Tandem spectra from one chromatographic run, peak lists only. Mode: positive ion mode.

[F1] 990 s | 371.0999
149.045:4 177.090:5 266.999:10 285.009:100 299.064:4 336.298:5 355.070:93

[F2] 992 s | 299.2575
135.129:14 157.154:5 183.168:4 199.114:9 201.118:9 215.187:6 241.299:12 243.195:4 246.310:5 253.270:13 263.303:11 264.331:14 267.244:6 281.222:100 282.346:50

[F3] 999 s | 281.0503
95.085:2 109.101:3 115.039:9 121.101:2 123.117:2 133.101:1 135.117:1 137.132:1 149.132:1 151.112:1 151.148:1 179.107:3 193.122:4 207.174:1 211.133:1 221.190:1 223.205:1 225.148:2 239.237:1 245.226:3 249.185:1 250.252:1 263.126:1 263.200:1 263.237:4 264.240:1 265.019:1 281.051:100

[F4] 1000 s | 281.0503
207.168:6 223.270:5 225.183:4 235.194:15 245.200:23 262.271:7 263.247:100

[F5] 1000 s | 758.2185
149.045:71 167.055:24 184.073:38 221.084:39 225.043:34 227.200:7 239.095:28 281.051:56 285.009:19 299.062:100 326.965:6 341.018:34 344.976:25 355.070:40 359.029:79 415.036:45 429.089:7

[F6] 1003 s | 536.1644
149.045:49 167.055:16 221.084:11 223.063:10 239.094:7 281.051:56 299.062:100 326.966:4 341.018:8 344.976:21 359.028:16 415.036:44

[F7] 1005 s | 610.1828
149.045:15 167.056:5 221.084:26 239.095:17 281.051:12 285.010:28 299.062:23 344.977:5 355.070:100 400.985:11 415.037:10 418.996:8

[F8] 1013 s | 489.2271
105.070:100 119.049:12 377.253:26

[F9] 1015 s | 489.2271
105.043:19 119.005:13 203.130:5 207.150:7 209.116:12 229.105:24 233.167:10 247.120:14 263.283:4 265.182:13 293.083:51 328.379:4 335.337:6 369.203:50 377.395:100 383.164:65 401.106:4 429.283:5 443.483:5 457.278:4 471.391:29 472.350:13 474.506:5

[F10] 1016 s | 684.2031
149.045:26 151.015:17 153.012:15 165.091:5 167.056:7 221.084:31 223.063:5 225.043:26 233.189:6 239.094:20 277.216:10 281.051:10 285.009:20 299.062:15 341.018:50 355.070:56 359.028:100 400.984:9 418.995:9 429.089:32 475.002:5

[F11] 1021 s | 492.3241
379.269:51 380.274:100

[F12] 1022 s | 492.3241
379.353:70 380.338:93 399.795:6 432.437:5 436.384:5 474.415:27 475.375:100 476.148:5 484.077:4

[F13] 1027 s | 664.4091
156.971:30 271.113:20 551.584:7 573.390:4 608.538:8 615.350:100 646.629:4 647.632:8

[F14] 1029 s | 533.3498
195.172:13 319.229:5 329.323:10 343.239:6 347.363:7 365.374:7 371.323:7 391.351:13 392.417:20 393.043:6 403.462:8 413.383:12 419.264:6 435.410:48 459.401:18 471.677:14 473.531:20 475.405:41 476.312:11 477.392:17 487.486:9 493.053:7 497.667:8 498.486:10 514.473:6 515.487:100 516.501:92 525.016:9

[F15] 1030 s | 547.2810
103.039:87 104.042:8 121.065:24 133.086:43 134.089:8 147.065:5 147.081:8 149.095:4 165.091:30 166.094:8 167.979:5 177.112:7 184.074:5 209.117:13 210.120:5 233.190:8 247.205:7 248.208:7 277.215:16 278.221:5 291.232:14 292.235:16 349.258:47 393.320:11 404.237:4 435.319:19 461.383:100 486.203:7

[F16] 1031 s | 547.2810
349.311:12 417.262:9 418.283:4 435.401:20 461.498:45 529.479:62 530.459:100

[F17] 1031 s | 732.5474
117.091:13 131.070:4 133.086:100 177.112:25 184.073:66

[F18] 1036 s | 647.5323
396.459:8 429.522:5 460.503:5 508.523:65 517.487:4 526.668:10 534.526:7 535.598:100 536.497:4 571.513:4 587.468:8 589.554:8 598.063:4 600.666:30 617.682:4 629.642:28 630.577:15 638.589:8

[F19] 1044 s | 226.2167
150.181:13 156.102:6 167.200:100 182.209:4 184.224:6 191.086:4 192.135:7 193.120:7 194.117:10 198.180:8 208.213:95 209.219:31

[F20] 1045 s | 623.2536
175.112:15 184.073:5 255.078:15 313.120:9 369.183:14 393.086:31 435.095:6 449.149:16 511.127:5 525.180:16 567.190:100 581.242:9 623.252:41

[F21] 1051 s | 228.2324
104.855:5 113.148:5 121.125:4 122.159:5 123.138:4 130.152:7 135.147:5 143.191:6 155.113:7 166.994:4 168.150:16 169.173:7 170.077:35 175.195:14 181.073:13 186.175:11 192.139:21 196.226:7 210.139:100 211.166:61

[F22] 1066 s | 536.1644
149.045:48 167.056:15 221.084:10 223.064:10 239.095:6 281.051:55 299.062:100 326.966:4 341.018:8 344.977:20 359.029:15 415.037:43

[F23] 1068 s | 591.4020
533.425:100 573.495:14 574.551:51

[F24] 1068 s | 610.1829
149.045:16 167.056:5 221.084:24 239.095:17 281.051:11 285.010:28 299.062:22 344.977:5 355.070:100 400.985:11 415.037:9 418.996:7

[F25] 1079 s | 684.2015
149.045:42 167.055:12 221.084:34 223.064:7 225.043:41 239.094:21 281.051:10 285.009:34 299.062:20 324.986:9 341.018:45 355.070:27 359.028:100 400.984:11 418.995:8 429.087:5

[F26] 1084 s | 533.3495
371.018:16 373.310:8 377.363:10 379.401:10 385.259:8 403.439:8 421.395:10 439.357:10 453.734:8 456.429:6 457.493:14 459.234:7 470.448:7 471.566:9 473.409:43 475.453:16 477.367:49 487.298:14 489.463:16 491.314:11 497.496:29 498.372:10 501.449:13 514.730:17 515.451:100 516.471:62 524.691:16 525.513:11

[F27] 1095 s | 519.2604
168.145:7 281.177:10 295.234:5 299.110:5 335.323:8 365.292:7 375.387:5 407.365:17 418.326:7 419.379:5 431.340:6 445.180:5 459.401:44 460.294:100 461.301:17 475.401:6 476.374:6 483.491:19 484.415:5 487.441:7 501.403:60 502.429:24 503.249:12

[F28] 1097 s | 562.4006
136.050:6 281.347:11 297.236:5 349.201:6 352.244:6 362.213:6 434.428:7 443.460:8 450.498:13 488.592:7 489.456:8 499.391:17 500.445:9 501.568:5 502.370:9 503.366:12 504.508:21 505.770:7 518.499:7 526.550:14 527.405:14 530.512:10 544.496:76 545.506:85 546.203:7 550.073:14 553.556:100 554.469:10

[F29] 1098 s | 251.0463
123.145:11 149.069:8 163.064:4 167.199:4 175.115:12 195.245:6 205.236:7 207.266:4 209.205:15 215.192:7 223.173:6 233.173:100 234.113:6

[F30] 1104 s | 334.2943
95.049:10 95.086:50 96.089:8 97.065:17 97.101:16 99.044:13 106.903:9 107.086:11 109.101:43 113.060:46 121.101:15 123.080:12 123.117:34 131.070:42 133.100:9 135.116:18 136.075:13 137.133:18 149.059:8 149.132:14 151.148:12 299.272:16 306.177:16 306.288:9 316.197:17 316.263:14 317.284:100 330.688:8

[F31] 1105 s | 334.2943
83.114:5 85.111:5 99.124:4 101.139:6 111.110:6 113.023:30 123.057:5 127.130:5 131.013:100 131.870:7 149.106:8 167.135:5 169.137:4 171.101:7 184.137:4 212.248:10 218.276:4 222.124:5 236.248:6 299.367:23 316.357:37 317.332:57

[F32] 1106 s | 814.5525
255.219:27 629.678:12 797.651:100

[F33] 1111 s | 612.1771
149.045:14 167.056:4 221.084:21 222.084:5 223.080:9 239.095:13 241.092:6 281.051:8 283.048:6 285.010:11 286.010:4 287.007:8 299.062:12 300.062:6 301.059:11 355.070:58 356.070:36 357.067:100 402.982:7 417.035:14 420.992:7 491.054:5

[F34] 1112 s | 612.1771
221.139:4 355.075:57 356.093:41 357.092:100 373.185:6 579.298:9 593.645:4 594.531:8 595.388:9

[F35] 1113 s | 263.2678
95.086:5 109.101:6 123.117:6 132.138:100 135.080:7 151.075:15 175.112:7 179.107:5 245.226:8

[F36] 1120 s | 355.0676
138.122:5 155.142:4 169.218:4 175.193:5 183.084:23 193.191:5 225.170:7 228.241:5 233.212:5 243.187:4 255.237:5 263.267:7 267.013:100 281.213:12 285.092:5 295.240:12 297.183:8 298.176:4 299.204:17 309.326:11 311.173:7 319.302:20 323.209:6 325.182:6 336.331:26 337.280:77 338.346:12 339.173:8

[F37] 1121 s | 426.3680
325.855:6 326.799:19 330.299:4 352.378:4 363.366:6 366.282:10 367.343:7 368.429:16 390.389:6 408.305:62 409.431:100 418.028:14

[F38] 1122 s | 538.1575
149.045:77 150.043:10 151.041:23 167.055:22 169.052:7 221.084:9 223.065:10 225.054:6 239.095:6 281.051:44 282.051:21 283.048:53 299.061:80 300.062:40 301.059:100 328.962:4 343.014:5 344.975:13 345.976:10 346.974:32 359.028:8 360.029:6 361.025:22 415.035:7 416.037:8 417.034:57

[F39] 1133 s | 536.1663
149.045:49 167.055:16 221.084:10 223.063:10 239.095:7 281.051:56 299.062:100 326.966:4 341.018:7 344.976:21 359.029:16 415.037:44

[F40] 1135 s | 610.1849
149.045:16 167.055:5 221.084:24 239.095:15 281.051:12 285.010:29 299.062:23 344.976:5 355.070:100 400.985:11 415.036:10 418.995:8

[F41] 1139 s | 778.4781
156.942:78 229.121:16 231.093:5 271.028:100 289.227:4 385.325:13 403.345:5 457.427:5 499.404:7 573.378:5 593.666:10 615.532:4 687.483:11 728.828:14 729.526:85 760.443:9 761.563:14

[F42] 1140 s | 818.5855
255.223:40 387.381:6 633.704:24 800.555:7 801.682:100

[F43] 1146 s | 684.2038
149.045:26 167.055:8 184.073:5 221.084:31 223.064:5 225.043:30 239.095:20 255.231:29 256.235:22 281.051:11 285.009:21 299.061:17 341.017:46 355.069:60 359.028:100 400.984:9 418.995:8 429.089:33 475.004:5

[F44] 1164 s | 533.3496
227.185:7 255.233:8 269.254:9 281.135:7 299.290:7 391.400:15 392.342:93 393.285:14 430.463:6 432.897:14 445.409:8 458.555:6 459.324:11 471.501:9 472.547:9 473.455:43 475.410:40 488.466:7 497.459:20 501.414:6 505.398:7 508.836:9 514.769:13 515.470:100 516.541:70 522.122:12 524.813:26 527.201:6

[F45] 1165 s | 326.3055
183.184:5 228.202:5 267.179:13 280.293:5 284.326:14 291.313:13 308.322:48 309.325:100

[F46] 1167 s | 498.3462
104.119:4 184.048:12 185.139:7 186.042:4 441.270:26 442.286:55 479.450:8 480.417:100 481.364:9

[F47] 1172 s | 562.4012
273.152:7 318.209:7 350.731:9 362.156:7 432.332:11 450.402:9 451.650:7 475.348:16 476.828:6 482.577:8 485.564:7 499.499:9 500.652:8 502.482:16 503.341:19 504.545:9 505.461:16 511.452:9 513.583:8 516.778:8 518.467:10 526.552:17 527.443:22 530.446:8 543.785:27 544.575:100 545.468:67 553.209:13

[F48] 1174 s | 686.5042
255.261:33 429.164:6 430.176:5 431.188:15 668.714:8 669.618:100

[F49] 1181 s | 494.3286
431.305:4 434.466:4 458.549:5 459.470:15 476.441:37 477.391:100

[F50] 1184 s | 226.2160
100.130:39 141.126:35 150.132:8 166.149:32 167.216:100 169.114:5 181.211:4 184.215:9 190.227:8 208.080:57 209.103:27

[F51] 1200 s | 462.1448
443.428:9 444.494:24 445.228:100

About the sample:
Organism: Homo sapiens
Instrument: LTQ Orbitrap Velos
Preparation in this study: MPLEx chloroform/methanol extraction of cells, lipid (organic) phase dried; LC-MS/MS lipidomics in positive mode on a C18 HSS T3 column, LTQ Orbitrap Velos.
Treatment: mock infection (control)
Method: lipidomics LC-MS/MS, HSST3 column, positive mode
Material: primary lung fibroblasts
Time: 48 h
Dataset: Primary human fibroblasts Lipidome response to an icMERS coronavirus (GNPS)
